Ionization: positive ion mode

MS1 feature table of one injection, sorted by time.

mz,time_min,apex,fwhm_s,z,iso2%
411.182,7.59,6.8e3,4,1,-
764.534,7.59,6.8e3,5,-,-
678.505,7.59,5.9e3,31,1,-
131.086,7.59,5.7e3,3,-,-
270.279,7.59,3.0e4,3,-,-
730.538,7.59,2.2e4,47,1,-
365.158,7.59,6.5e3,3,-,-
814.633,7.59,6.1e3,34,-,-
261.130,7.60,7.0e3,8,-,-
733.555,7.60,6.0e3,9,-,-
502.326,7.60,3.6e4,3,1,-
283.282,7.61,6.2e3,5,-,-
313.273,7.62,2.9e4,3,1,-
425.287,7.62,1.2e4,3,1,-
504.345,7.63,5.7e3,13,-,-
544.375,7.63,6.3e3,4,1,-
217.107,7.65,6.7e3,3,-,-
343.286,7.65,1.7e4,21,-,-
387.181,7.66,2.2e4,3,1,37
369.210,7.66,1.5e4,2,-,-
375.227,7.66,2.3e4,3,1,-
506.359,7.67,1.7e4,3,1,-
406.264,7.68,6.1e3,34,-,-
546.485,7.68,2.0e4,7,1,-
742.544,7.68,1.6e4,4,1,-
361.234,7.68,1.6e4,43,1,-
744.570,7.68,1.5e4,9,-,-
790.556,7.68,1.4e4,13,-,-
175.147,7.68,1.2e4,3,1,-
764.539,7.68,1.2e4,3,1,-
802.537,7.68,1.2e4,3,-,-
740.529,7.68,1.1e4,3,-,-
161.132,7.68,1.1e4,3,-,-
605.549,7.68,1.1e4,39,1,-
193.158,7.68,9.4e3,3,-,-
824.550,7.68,9.3e3,5,-,-
147.116,7.68,8.6e3,3,-,-
179.143,7.68,7.4e3,3,-,-
774.541,7.68,7.3e3,15,-,-
793.546,7.68,6.9e3,3,-,-
813.556,7.68,6.6e3,3,-,-
259.242,7.68,6.2e3,3,-,-
722.505,7.68,6.0e3,8,-,-
601.516,7.68,5.9e3,15,1,-
763.602,7.68,5.9e3,45,-,-
782.851,7.69,9.0e4,3,1,-
768.578,7.69,8.2e4,3,1,-
754.536,7.69,7.8e4,3,1,-
832.578,7.69,7.3e4,3,1,-
752.520,7.69,7.0e4,3,1,-
850.552,7.69,5.0e4,3,1,16
281.247,7.69,4.9e4,3,-,-
834.593,7.69,4.2e4,3,1,-
766.563,7.69,3.5e4,3,1,-
319.195,7.69,3.2e4,3,1,-
325.211,7.69,2.7e4,3,1,-
748.525,7.69,2.5e4,39,1,-
856.576,7.69,2.2e4,3,1,19
723.495,7.69,2.1e4,3,-,-
808.867,7.69,1.7e4,3,-,-
742.530,7.69,1.7e4,7,-,-
876.568,7.69,1.7e4,4,1,31
724.517,7.69,1.6e4,15,-,-
783.068,7.69,1.6e4,3,-,-
725.830,7.69,1.4e4,3,-,-
369.349,7.69,1.2e4,7,-,-
666.478,7.69,1.2e4,3,1,-
639.387,7.69,1.2e4,3,1,-
603.533,7.69,1.2e4,37,1,-
700.491,7.69,1.2e4,3,1,-
707.374,7.69,1.1e4,3,-,-
577.517,7.69,9.7e3,9,1,-
189.164,7.69,9.7e3,3,-,-
627.533,7.69,9.3e3,39,1,-
301.075,7.69,9.1e3,13,1,-
344.241,7.69,9.0e3,3,1,21
393.202,7.69,8.7e3,2,-,-
207.174,7.69,8.6e3,3,-,-
848.536,7.69,8.4e3,4,1,-
149.132,7.69,8.3e3,3,-,-
792.562,7.69,7.9e3,4,-,-
163.148,7.69,7.9e3,3,-,-
133.100,7.69,7.8e3,3,-,-
343.788,7.69,7.5e3,44,-,-
341.160,7.69,6.9e3,4,-,-
221.227,7.69,6.9e3,3,-,-
872.539,7.69,6.7e3,4,1,40
846.527,7.69,6.5e3,3,1,-
793.556,7.69,6.4e3,4,-,-
437.193,7.69,6.3e3,8,-,-
601.521,7.69,6.2e3,6,-,-
135.117,7.69,5.9e3,3,-,-
575.502,7.69,5.9e3,37,-,-
854.561,7.69,3.9e4,3,1,-
798.537,7.69,3.2e4,30,1,-
335.165,7.69,2.4e4,4,1,-
794.595,7.69,2.2e4,3,1,56
583.323,7.69,1.8e4,10,1,-
741.532,7.69,1.6e4,4,-,-
836.606,7.69,1.6e4,4,1,-
565.312,7.69,1.1e4,11,-,-
700.501,7.69,9.6e3,4,-,-
360.220,7.69,7.7e3,4,-,-
896.529,7.69,5.6e3,3,1,-
341.304,7.70,1.6e4,13,1,-
413.267,7.70,1.5e4,20,1,-
623.316,7.71,3.0e4,15,1,-
339.287,7.71,1.7e4,4,1,-
265.250,7.71,1.2e4,3,-,-
494.317,7.71,8.7e3,27,-,-
537.339,7.72,2.7e4,25,1,-
357.299,7.72,9.4e3,3,-,-
645.297,7.72,6.6e3,17,1,-
198.185,7.73,7.6e4,89,1,-
313.272,7.74,5.7e4,3,1,-
194.153,7.74,1.6e4,107,-,-
261.130,7.77,6.8e3,8,-,-
867.540,7.78,2.4e4,32,1,10
369.342,7.78,1.1e4,4,-,-
833.590,7.78,9.5e3,3,-,-
554.318,7.78,9.2e3,3,1,-
532.357,7.79,5.1e4,1,-,-
492.344,7.79,1.3e4,4,-,-
210.127,7.79,9.1e3,3,-,-
229.142,7.79,7.2e3,4,-,-
217.104,7.79,7.1e3,12,-,-
552.401,7.80,6.1e4,3,1,-
574.383,7.80,3.3e4,3,1,-
279.092,7.80,2.4e4,47,1,-
733.554,7.80,5.7e3,9,-,-
512.501,7.81,2.7e4,3,1,5
331.263,7.81,1.1e4,3,-,-
427.304,7.81,6.9e3,52,-,-
165.990,7.82,1.1e4,25,-,-
339.289,7.82,2.7e4,3,1,-
357.298,7.82,1.6e4,3,-,-
265.253,7.82,1.3e4,3,1,-
379.282,7.82,1.2e4,3,1,-
340.289,7.82,6.3e3,2,-,-
558.352,7.83,3.7e4,3,1,-
484.472,7.83,1.9e4,3,-,-
518.361,7.83,5.8e3,4,1,-
774.540,7.83,5.6e3,10,-,-
833.582,7.84,1.1e4,13,-,-
600.399,7.84,1.0e4,3,1,-
307.264,7.85,7.1e4,3,1,2
578.417,7.85,2.1e4,4,1,-
363.183,7.85,2.0e4,3,1,38
351.227,7.85,7.9e3,3,-,-
99.513,7.85,1.2e4,25,-,-
91.506,7.86,1.7e4,25,-,-
371.100,7.87,7.5e3,3,-,-
236.073,7.87,5.9e3,3,-,-
539.348,7.87,1.3e4,3,1,-
559.131,7.87,1.3e4,3,1,32
355.068,7.87,6.7e3,2,1,-
488.358,7.88,3.2e4,70,-,-
140.997,7.88,1.4e4,45,-,-
824.553,7.88,7.7e3,21,-,-
98.961,7.88,1.8e4,25,-,-
229.142,7.88,7.4e3,5,-,-
90.508,7.89,4.4e4,25,-,-
279.092,7.89,2.3e4,25,-,-
893.555,7.90,8.3e3,31,1,-
217.104,7.90,7.9e3,8,-,-
532.383,7.91,4.9e4,38,1,-
141.984,7.91,3.5e4,26,-,-
184.986,7.91,1.6e4,37,1,-
143.959,7.91,9.9e3,32,-,-
100.957,7.91,7.5e3,25,-,-
428.335,7.91,6.9e3,17,-,-
472.360,7.91,5.8e3,12,-,-
489.361,7.92,8.2e3,70,-,-
261.130,7.92,7.2e3,11,-,-
236.070,7.93,6.2e3,2,-,-
142.989,7.93,6.0e3,31,-,-
562.388,7.94,6.3e3,4,-,-
667.563,7.97,6.0e3,3,1,-
538.328,7.98,6.7e4,4,1,-
494.763,7.98,4.1e4,3,-,-
516.573,7.98,2.6e4,3,-,-
473.300,7.98,2.6e4,4,1,-
322.347,7.98,2.4e4,4,1,-
536.404,7.98,1.4e4,3,-,-
340.354,7.98,8.1e3,4,-,-
494.881,7.99,1.6e4,3,1,-
882.490,8.00,5.9e3,13,-,-
734.565,8.00,1.4e4,26,-,-
498.488,8.00,6.3e3,4,1,-
186.981,8.00,6.3e3,34,-,-
125.986,8.01,3.2e4,1,-,-
332.332,8.01,1.4e4,2,-,-
366.378,8.01,9.2e3,2,-,-
280.095,8.01,5.8e3,6,-,-
697.523,8.01,7.3e4,21,1,6
333.278,8.01,1.7e4,3,1,-
236.073,8.01,6.5e3,3,-,-
389.196,8.01,6.5e3,3,1,38
496.372,8.02,8.9e4,6,1,-
184.074,8.02,2.8e4,48,-,-
520.609,8.02,1.1e4,3,-,-
564.340,8.02,1.1e4,3,-,-
562.419,8.02,6.5e3,3,1,-
406.331,8.02,8.9e4,5,1,3
338.342,8.02,7.8e4,4,1,-
518.353,8.02,3.9e4,5,1,-
744.567,8.02,1.6e4,31,-,-
706.589,8.03,1.7e4,37,-,-
229.142,8.03,8.0e3,7,-,-
538.424,8.04,6.2e4,3,1,-
560.406,8.04,2.4e4,5,1,-
540.533,8.04,1.8e4,3,1,-
229.139,8.04,8.2e3,7,-,-
428.336,8.05,6.0e3,3,-,-
564.438,8.07,1.8e4,4,1,-
702.558,8.08,2.7e4,18,-,-
586.421,8.08,1.1e4,4,1,-
718.544,8.08,5.9e3,19,-,-
395.220,8.09,2.7e4,3,1,37
372.289,8.09,5.7e3,4,1,-
889.522,8.10,7.5e3,28,-,-
701.559,8.11,5.9e4,16,-,-
197.173,8.11,2.3e4,89,-,-
236.070,8.12,7.1e3,7,-,-
546.392,8.13,8.4e4,3,1,5
568.373,8.13,3.1e4,4,1,6
339.183,8.14,1.2e4,4,1,34
770.499,8.14,1.2e4,34,1,-
835.599,8.14,9.9e3,23,-,-
876.568,8.14,8.7e3,7,1,31
666.478,8.14,6.4e3,25,1,-
782.851,8.14,7.3e4,3,1,-
778.535,8.14,7.0e4,3,1,-
768.578,8.14,5.6e4,3,1,-
754.535,8.14,5.1e4,3,1,-
537.340,8.14,3.7e4,24,1,-
850.549,8.14,2.9e4,3,1,19
728.577,8.14,2.2e4,11,-,-
804.839,8.14,1.8e4,2,-,-
856.577,8.14,1.8e4,3,1,15
380.209,8.14,1.7e4,4,1,36
740.527,8.14,1.7e4,7,-,-
783.073,8.14,1.5e4,2,-,-
872.535,8.14,1.4e4,3,1,16
794.588,8.14,1.3e4,3,-,-
808.869,8.14,1.3e4,3,-,-
820.521,8.14,1.3e4,20,1,-
812.597,8.14,1.2e4,3,-,-
681.575,8.14,1.1e4,4,1,-
836.606,8.14,1.1e4,11,1,13
814.568,8.14,1.0e4,3,1,-
792.564,8.14,8.7e3,5,1,-
745.477,8.14,7.9e3,6,-,-
725.830,8.14,6.7e3,2,-,-
378.209,8.14,6.4e3,4,1,-
713.444,8.14,5.7e3,28,-,-
802.537,8.14,5.7e3,3,-,-
493.312,8.15,4.4e4,58,-,-
449.288,8.15,4.0e4,72,1,-
581.366,8.15,3.2e4,12,1,-
265.253,8.15,3.1e4,3,-,-
625.391,8.15,2.0e4,37,1,7
767.547,8.15,1.4e4,4,-,-
792.579,8.15,9.0e3,3,-,-
764.538,8.15,7.5e3,8,-,-
824.550,8.15,6.8e3,8,-,-
247.241,8.15,5.7e3,3,1,-
283.261,8.15,5.6e3,3,-,-
651.566,8.16,7.3e3,4,1,-
425.214,8.18,7.9e3,44,1,-
236.070,8.18,6.9e3,5,-,-
512.504,8.19,1.2e4,5,1,-
734.565,8.19,1.1e4,27,-,-
792.582,8.19,6.0e3,15,-,-
719.628,8.19,5.6e3,4,1,-
383.204,8.19,1.0e4,23,-,-
590.452,8.19,9.9e3,4,1,-
185.115,8.20,7.2e3,83,-,-
427.304,8.20,6.2e3,32,-,-
310.309,8.22,2.8e4,4,1,-
770.513,8.22,6.5e3,2,-,-
284.295,8.23,3.2e4,3,1,-
494.565,8.23,1.6e4,3,1,8
473.300,8.23,1.2e4,3,1,-
451.318,8.23,1.1e4,2,1,-
359.241,8.24,8.0e3,68,-,-
354.285,8.26,8.6e3,57,1,-
766.564,8.27,1.3e4,21,-,-
166.106,8.27,6.0e3,4,-,-
236.073,8.28,8.0e3,9,-,-
406.265,8.28,6.3e3,25,-,-
357.137,8.28,7.8e3,78,-,-
610.577,8.29,6.8e3,4,-,-
336.326,8.30,7.4e3,4,1,-
136.021,8.31,6.5e3,154,-,-
279.092,8.31,1.8e4,31,-,-
166.101,8.32,5.9e3,3,-,-
312.091,8.37,6.4e3,3,1,21
261.130,8.39,8.4e3,52,-,-
236.070,8.39,7.3e3,10,-,-
217.104,8.40,8.0e3,49,-,-
166.104,8.40,6.9e3,47,-,-
708.493,8.41,1.2e4,51,-,-
522.597,8.43,1.6e4,4,1,8
685.433,8.43,8.7e3,12,1,14
663.453,8.43,1.7e4,12,-,-
732.554,8.47,3.4e4,21,-,-
236.073,8.47,6.8e3,4,-,-
688.535,8.48,1.8e4,4,-,-
689.548,8.48,9.6e3,6,1,9
693.493,8.48,9.0e3,3,-,-
644.510,8.50,2.0e4,4,1,8
649.462,8.50,1.5e4,4,1,9
279.096,8.51,5.4e4,2,-,-
332.331,8.51,1.4e4,2,-,-
478.335,8.51,1.1e4,1,-,-
393.212,8.51,1.0e4,1,-,-
229.139,8.51,1.0e4,15,-,-
561.412,8.52,3.1e4,3,1,6
605.436,8.52,2.7e4,4,1,-
600.483,8.52,2.0e4,4,1,7
733.556,8.52,1.2e4,20,-,-
517.386,8.52,2.1e4,4,1,6
556.455,8.52,1.7e4,4,1,9
473.360,8.52,6.7e3,4,1,-
512.428,8.52,6.1e3,4,1,10
391.284,8.59,5.1e4,4,1,-
149.023,8.59,1.2e4,4,-,-
413.472,8.59,1.2e4,2,1,-
261.133,8.59,6.9e3,3,-,-
220.023,8.60,5.8e3,12,-,-
220.026,8.64,6.0e3,3,1,-
625.395,8.65,6.5e3,7,1,-
550.626,8.66,9.4e3,5,1,9
234.040,8.66,2.2e4,151,-,-
459.304,8.67,7.1e3,3,-,-
229.139,8.69,7.6e3,11,-,-
312.325,8.83,9.7e3,4,1,-
560.501,8.87,1.4e4,7,-,-
521.509,8.88,1.0e4,8,1,4
520.509,8.90,3.0e4,7,1,7
209.203,9.00,2.5e4,2,-,-
332.333,9.00,1.8e4,2,-,-
316.931,9.00,9.3e3,2,-,-
280.100,9.00,8.9e3,2,-,-
310.310,9.00,8.3e3,2,-,-
449.290,9.05,6.6e3,2,-,-
149.931,9.13,1.7e4,79,1,-
786.595,9.16,8.8e3,32,-,-
147.931,9.32,1.7e4,74,-,-
261.130,9.36,5.7e3,7,-,-
166.105,9.46,5.9e3,14,-,-
338.342,9.50,1.1e4,1,1,-
141.000,9.50,8.8e3,1,-,-
167.993,9.50,7.1e3,1,-,-
522.527,9.50,5.7e3,2,-,-
185.113,9.51,5.9e3,20,-,-
540.532,9.52,6.2e3,7,-,-
229.139,9.52,7.7e3,54,-,-
166.105,9.53,6.3e3,2,-,-
531.407,9.55,2.5e4,3,-,-
553.387,9.55,5.8e4,3,1,8
532.402,9.55,8.5e3,3,1,-
279.092,9.57,7.8e3,31,-,-
123.091,9.59,1.3e4,139,-,-
532.383,9.60,5.7e3,19,-,-
166.104,9.62,6.0e3,14,-,-
279.092,9.65,6.9e3,51,-,-
229.142,9.82,6.9e3,6,-,-
166.105,9.85,6.0e3,10,-,-
280.097,10.00,8.5e3,1,-,-
167.993,10.00,7.4e3,2,-,-
125.084,10.01,2.2e4,165,-,-
236.070,10.01,6.7e3,9,-,-
229.139,10.01,7.7e3,6,-,-
761.592,10.03,1.0e4,4,-,-
166.104,10.07,5.8e3,9,-,-
236.070,10.11,5.9e3,10,-,-
558.484,10.15,6.4e3,5,1,-
783.567,10.18,9.4e3,30,-,-
429.373,10.20,3.4e4,5,1,10
217.104,10.21,9.0e3,86,-,-
229.139,10.21,7.1e3,12,-,-
111.091,10.25,8.5e3,137,1,-
236.070,10.41,5.9e3,12,-,-
236.073,10.42,5.7e3,4,-,-
370.357,10.50,3.0e4,1,-,-
194.154,10.50,9.8e3,5,-,-
140.999,10.50,9.1e3,2,-,-
280.098,10.50,8.7e3,2,-,-
212.071,10.50,6.2e3,3,-,-
167.993,10.50,6.2e3,2,-,-
97.076,10.53,6.5e3,5,-,-
102.128,10.56,1.7e4,6,1,-
493.312,10.58,7.3e4,3,1,-
413.266,10.58,4.5e4,2,1,-
147.103,10.58,3.1e4,2,-,-
106.059,10.58,2.2e4,1,-,-
361.235,10.58,1.9e4,2,1,-
149.931,10.58,1.3e4,2,-,-
